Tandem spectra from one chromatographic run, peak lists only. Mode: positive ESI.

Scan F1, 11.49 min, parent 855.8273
mz                    Relative intensity
135.007               7
158.963               14
200.951               7
226.951               100
243.940               17
270.979               11
294.932               10
312.033               9
336.929               5
362.875               5
362.925               20
379.908               5
392.885               5
430.918               12

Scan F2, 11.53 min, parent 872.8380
mz                    Relative intensity
158.965               13
226.903               5
226.950               100
227.928               4
270.976               11
294.922               8
294.942               15
311.923               4
362.924               21
364.929               4
430.904               18
437.180               5
463.195               5
566.894               4

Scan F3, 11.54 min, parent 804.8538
mz                    Relative intensity
158.961               15
200.947               5
226.860               4
226.903               5
226.952               100
227.955               7
270.976               9
294.934               18
362.921               39
430.912               29
431.923               4
498.899               14
670.591               6
770.851               4

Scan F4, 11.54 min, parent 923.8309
mz                    Relative intensity
135.004               10
158.961               24
200.947               16
226.950               100
243.929               8
270.980               13
271.986               10
294.927               8
312.944               9
329.241               8
362.931               31
430.913               24
447.903               26
448.018               7

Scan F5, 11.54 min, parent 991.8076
mz                    Relative intensity
158.965               15
200.957               6
226.951               100
243.942               9
294.922               8
312.048               6
362.931               33
379.914               8
430.908               30
444.936               6
447.903               17
498.906               13
515.886               6
583.884               6

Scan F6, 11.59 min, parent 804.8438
mz                    Relative intensity
158.967               13
226.863               6
226.953               100
227.955               8
270.976               7
294.911               6
294.944               19
362.923               35
430.854               6
430.912               23
431.935               5
463.157               6
498.897               14
634.870               6

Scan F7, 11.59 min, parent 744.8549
mz                    Relative intensity
135.001               35
158.963               44
200.953               100
202.989               10
226.953               75
265.956               12
269.995               16
270.925               12
270.977               85
272.970               9
336.934               33
362.925               9
404.927               12
406.960               16

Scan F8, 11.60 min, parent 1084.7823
mz                    Relative intensity
135.003               14
158.961               22
200.948               14
226.952               100
270.979               47
336.922               15
362.928               21
406.959               17
430.873               13
430.912               20
472.901               28
474.917               20
540.893               15
566.882               15

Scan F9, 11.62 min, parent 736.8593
mz                    Relative intensity
158.961               11
200.954               8
226.952               100
228.965               4
269.980               4
294.938               14
326.997               4
362.927               28
396.987               5
430.915               17
465.214               4
498.823               3
498.887               5
566.851               4

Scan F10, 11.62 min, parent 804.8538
mz                    Relative intensity
158.966               23
226.952               100
227.957               5
243.954               5
265.966               4
270.970               5
294.939               14
336.933               4
362.927               34
363.932               4
430.917               28
498.899               9
566.882               6
634.901               4

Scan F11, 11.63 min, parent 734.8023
mz                    Relative intensity
135.000               10
158.966               43
200.949               6
226.952               100
270.973               7
294.940               15
324.831               4
327.226               4
362.905               12
362.930               15
393.194               4
430.915               14
498.919               4
566.887               6

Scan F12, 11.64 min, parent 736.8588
mz                    Relative intensity
158.967               15
200.958               5
226.950               100
243.935               5
270.976               4
294.938               14
312.028               5
336.927               5
362.924               31
363.923               4
430.910               15
463.194               5
498.882               4
670.607               6

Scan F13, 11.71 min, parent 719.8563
mz                    Relative intensity
158.962               28
176.063               9
176.965               6
200.949               6
226.950               100
243.938               15
243.978               6
265.952               5
310.933               5
311.957               5
312.007               6
312.968               6
379.894               6
431.931               7

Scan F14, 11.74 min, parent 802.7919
mz                    Relative intensity
135.000               5
158.964               20
226.889               5
226.951               100
294.928               12
324.902               5
329.191               4
362.885               5
362.922               12
430.919               10
447.888               4
532.909               4
583.850               4
799.652               5

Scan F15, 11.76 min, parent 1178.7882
mz                    Relative intensity
158.963               9
226.952               80
294.922               9
362.925               54
363.926               11
430.908               100
431.914               13
498.900               49
499.916               10
566.892               44
634.882               42
702.864               40
770.855               21
906.827               11

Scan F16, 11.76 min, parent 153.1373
mz                    Relative intensity
96.082                5
111.088               6
125.086               6
125.108               15
153.140               100

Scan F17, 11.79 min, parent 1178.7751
mz                    Relative intensity
158.955               10
226.953               100
294.931               13
362.927               54
430.916               86
431.920               13
498.902               47
566.880               49
567.900               8
634.868               37
635.875               8
702.787               8
702.864               29
770.841               17

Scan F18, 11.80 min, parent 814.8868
mz                    Relative intensity
134.974               8
135.000               21
158.965               17
174.935               11
200.951               41
226.949               68
243.945               7
270.978               100
271.984               17
294.928               8
336.939               20
340.973               8
362.932               10
404.910               7

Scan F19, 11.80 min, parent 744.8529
mz                    Relative intensity
135.000               20
158.966               10
200.952               100
226.950               42
243.935               9
265.968               11
268.959               7
270.002               12
270.973               81
294.938               6
336.927               23
362.906               9
404.925               10
474.924               11

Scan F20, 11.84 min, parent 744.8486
mz                    Relative intensity
135.002               68
158.964               33
200.918               16
200.952               100
226.953               64
227.949               10
269.995               7
270.932               11
270.975               71
298.023               7
336.926               24
362.932               20
404.913               16
472.905               7

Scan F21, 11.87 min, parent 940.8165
mz                    Relative intensity
158.962               11
226.950               100
270.974               8
294.938               27
362.925               47
364.929               7
401.948               8
430.908               30
431.921               7
472.943               9
498.888               23
566.839               7
566.888               26
634.884               15

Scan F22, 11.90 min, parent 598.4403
mz                    Relative intensity
132.983               5
134.997               5
158.961               35
175.947               4
190.969               4
200.952               8
213.014               5
226.909               5
226.949               100
256.959               7
294.916               6
326.932               6
362.908               13
430.922               4

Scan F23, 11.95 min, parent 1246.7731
mz                    Relative intensity
158.968               14
226.917               21
226.950               78
362.925               52
430.911               100
498.903               44
566.873               43
566.894               49
634.886               41
702.867               46
770.793               18
770.841               23
838.838               19
906.823               13

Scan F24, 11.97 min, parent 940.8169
mz                    Relative intensity
158.969               27
226.884               11
226.951               100
227.951               14
362.923               60
363.917               10
430.911               64
437.194               9
447.873               10
447.898               8
498.897               29
566.899               18
634.880               10
770.862               11

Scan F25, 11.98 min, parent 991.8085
mz                    Relative intensity
158.964               16
200.952               14
226.951               100
243.938               8
270.981               10
294.942               5
362.911               11
379.922               6
380.946               6
430.913               22
447.910               12
498.894               8
566.886               6
583.872               9

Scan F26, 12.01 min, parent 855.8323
mz                    Relative intensity
135.005               8
158.966               26
200.953               9
226.951               100
227.957               11
243.941               25
243.998               8
294.936               16
311.934               10
362.930               27
404.915               9
430.905               15
431.913               8
447.907               14

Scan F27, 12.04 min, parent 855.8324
mz                    Relative intensity
158.966               26
226.949               100
227.958               6
243.943               25
270.978               15
294.941               11
298.022               7
310.920               6
311.925               7
362.925               30
379.916               15
430.910               12
447.823               6
447.905               9

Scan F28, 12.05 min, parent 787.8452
mz                    Relative intensity
135.001               10
158.963               34
200.955               11
226.948               100
243.917               10
243.943               23
244.981               13
294.938               10
309.980               9
311.935               17
312.039               9
362.929               15
379.917               11
430.905               14

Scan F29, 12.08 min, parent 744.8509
mz                    Relative intensity
135.004               21
158.962               21
200.949               100
202.948               7
226.909               9
226.949               56
269.993               7
270.976               55
294.931               9
336.889               18
336.925               34
338.965               7
404.906               23
472.894               18

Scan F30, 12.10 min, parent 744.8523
mz                    Relative intensity
135.002               11
158.962               13
200.950               100
216.930               7
218.920               6
226.952               77
265.962               10
270.976               47
336.924               75
362.920               20
404.919               18
430.916               8
447.870               6
472.908               13

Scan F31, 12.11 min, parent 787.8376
mz                    Relative intensity
158.966               30
176.065               8
184.072               10
200.954               15
226.952               100
243.939               30
244.983               8
310.932               8
311.916               8
336.928               8
362.927               9
380.943               6
430.906               10
447.902               7

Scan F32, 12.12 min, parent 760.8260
mz                    Relative intensity
135.000               10
158.963               20
200.952               25
216.923               46
218.917               10
226.950               100
282.955               6
284.906               6
286.963               5
294.941               12
336.927               9
352.902               12
354.903               6
430.907               7

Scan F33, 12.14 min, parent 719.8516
mz                    Relative intensity
107.966               13
158.962               22
200.956               14
226.951               100
242.942               7
243.940               25
244.946               5
244.966               6
294.936               6
310.925               12
311.930               9
362.923               6
378.917               7
515.890               5

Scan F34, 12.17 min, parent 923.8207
mz                    Relative intensity
158.963               22
200.955               15
226.950               100
242.936               14
243.941               15
310.926               21
362.924               16
378.923               13
379.915               12
430.913               13
446.913               10
514.894               9
515.891               9
922.007               13

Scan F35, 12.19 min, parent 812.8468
mz                    Relative intensity
158.962               18
184.076               100
185.061               9
200.954               89
226.951               48
268.936               9
270.980               10
336.927               54
404.857               8
404.917               57
472.805               8
472.903               22
540.888               8
809.644               9

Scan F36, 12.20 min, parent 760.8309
mz                    Relative intensity
158.963               11
184.079               5
200.935               6
200.951               5
216.923               38
218.920               9
226.953               100
227.956               5
294.930               6
352.896               16
354.894               4
362.928               9
420.884               6
422.884               5

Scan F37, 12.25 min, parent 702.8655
mz                    Relative intensity
158.964               22
226.951               100
227.953               3
294.940               3
362.928               11
430.915               5

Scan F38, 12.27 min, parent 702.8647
mz                    Relative intensity
158.965               19
226.951               100
227.953               3
294.941               4
362.928               11
430.912               4

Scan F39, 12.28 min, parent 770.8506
mz                    Relative intensity
158.964               20
226.951               100
227.951               2
294.932               6
362.922               15
430.912               11
498.905               2

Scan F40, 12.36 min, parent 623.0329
mz                    Relative intensity
280.897               9
331.949               13
333.948               9
351.959               15
393.969               26
413.974               27
415.975               8
455.990               24
457.985               9
475.991               22
477.990               33
540.008               100
558.022               32
623.033               93

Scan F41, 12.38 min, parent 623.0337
mz                    Relative intensity
331.953               11
351.961               14
393.935               10
393.972               18
413.973               14
415.967               23
455.986               23
475.994               23
477.985               46
478.996               9
540.005               97
541.013               21
558.014               37
623.033               100

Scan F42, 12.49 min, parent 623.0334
mz                    Relative intensity
290.929               8
331.951               16
351.960               10
393.969               23
413.977               15
415.969               15
455.983               15
457.980               7
475.996               24
477.990               42
540.008               91
541.012               15
558.019               43
623.033               100

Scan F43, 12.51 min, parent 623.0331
mz                    Relative intensity
289.945               8
291.931               6
331.948               11
351.960               8
393.968               19
413.976               16
415.971               11
455.989               19
475.994               23
477.993               29
540.008               100
541.013               10
558.015               28
623.032               84

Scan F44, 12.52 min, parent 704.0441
mz                    Relative intensity
184.072               13
288.926               5
328.867               4
423.794               4
489.833               4
492.247               5
622.005               4
643.918               9
644.013               100
644.887               3
645.017               24

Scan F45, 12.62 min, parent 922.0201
mz                    Relative intensity
226.948               6
384.822               5
433.821               6
476.448               7
622.015               6
922.020               100

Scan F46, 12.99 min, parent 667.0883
mz                    Relative intensity
176.059               6
335.135               5
373.939               5
415.970               6
477.983               5
540.021               16
622.028               100
623.041               16

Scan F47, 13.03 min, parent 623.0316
mz                    Relative intensity
289.942               9
331.953               16
351.959               8
393.971               26
413.977               17
415.972               18
455.987               21
457.980               8
475.992               23
477.990               37
540.007               100
541.012               16
558.016               27
623.030               87

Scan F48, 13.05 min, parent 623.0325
mz                    Relative intensity
289.940               8
331.954               14
351.958               10
353.953               7
393.972               25
413.977               16
415.971               16
455.986               24
475.994               23
477.987               43
540.005               99
541.010               12
558.016               35
623.032               100

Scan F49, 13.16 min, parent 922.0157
mz                    Relative intensity
263.016               4
423.430               4
622.017               4
790.013               7
922.018               100

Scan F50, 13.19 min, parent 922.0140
mz                    Relative intensity
565.921               5
643.965               4
644.024               6
677.951               6
789.991               6
922.008               100

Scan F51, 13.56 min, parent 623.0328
mz                    Relative intensity
269.936               6
289.945               7
331.953               13
351.959               11
393.968               26
413.978               15
415.972               15
455.985               24
475.994               29
477.989               41
540.007               100
541.010               10
558.017               37
623.031               95

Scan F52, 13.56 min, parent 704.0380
mz                    Relative intensity
281.922               7
301.171               5
582.018               6
602.027               12
643.878               5
643.952               23
644.008               100
645.013               15
698.019               5

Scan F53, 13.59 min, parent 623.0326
mz                    Relative intensity
287.946               7
331.953               15
351.956               8
393.972               21
413.976               17
415.971               17
455.986               19
457.985               7
475.991               21
477.989               37
540.007               100
541.008               11
558.017               30
623.031               92

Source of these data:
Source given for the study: animalia
Mass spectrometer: maXis
Preparation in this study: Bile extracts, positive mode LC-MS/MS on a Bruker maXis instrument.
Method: positive mode LC-MS/MS, maXis
Material: bile
Study: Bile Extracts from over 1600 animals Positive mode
